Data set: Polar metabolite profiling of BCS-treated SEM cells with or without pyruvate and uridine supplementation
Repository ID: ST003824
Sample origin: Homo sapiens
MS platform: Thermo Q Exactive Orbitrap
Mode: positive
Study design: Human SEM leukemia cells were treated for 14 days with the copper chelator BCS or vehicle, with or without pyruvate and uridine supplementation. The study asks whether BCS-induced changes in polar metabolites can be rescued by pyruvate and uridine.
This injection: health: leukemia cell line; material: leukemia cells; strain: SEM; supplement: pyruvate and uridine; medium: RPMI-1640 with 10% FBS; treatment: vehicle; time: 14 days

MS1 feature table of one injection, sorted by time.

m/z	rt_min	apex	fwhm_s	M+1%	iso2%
155.075	6.39	2.2e5	19	-	-
107.065	6.39	1.6e5	18	-	-
144.080	6.39	1.6e5	16	-	-
204.105	6.39	7.6e4	15	-	-
111.059	6.39	7.3e4	19	-	-
193.133	6.39	5.5e4	47	-	-
181.122	6.39	5.5e4	60	-	-
394.201	6.39	4.8e4	10	-	-
134.031	6.39	4.6e4	7	-	-
101.070	6.39	4.5e4	87	-	-
410.371	6.39	4.4e4	13	-	-
285.125	6.39	4.2e4	13	-	-
227.163	6.39	4.0e4	16	-	-
137.045	6.41	5.3e5	19	-	-
140.044	6.41	4.6e5	21	-	-
159.091	6.41	1.6e5	19	-	-
804.936	6.41	1.2e5	40	37	-
151.057	6.41	8.3e4	10	-	-
172.067	6.41	7.3e4	22	-	-
313.174	6.41	6.5e4	22	-	-
170.059	6.41	6.4e4	15	-	-
130.065	6.41	5.9e4	24	-	-
506.255	6.41	5.1e4	13	-	-
308.068	6.41	4.3e4	21	-	-
119.081	6.44	3.4e5	31	-	-
118.065	6.44	1.2e5	19	-	-
186.076	6.44	9.5e4	21	-	-
139.047	6.44	8.3e4	18	-	-
108.060	6.44	6.5e4	18	-	-
157.064	6.44	6.3e4	21	-	-
140.053	6.44	5.8e4	19	-	-
180.086	6.44	4.6e4	45	-	-
502.242	6.44	4.6e4	24	-	-
283.189	6.44	4.4e4	16	-	-
820.910	6.44	4.1e4	21	-	-
150.064	6.46	8.3e4	16	-	-
722.503	6.46	7.5e4	83	-	-
207.123	6.46	5.6e4	31	-	-
124.023	6.46	5.4e4	21	-	-
96.044	6.46	4.9e4	81	-	-
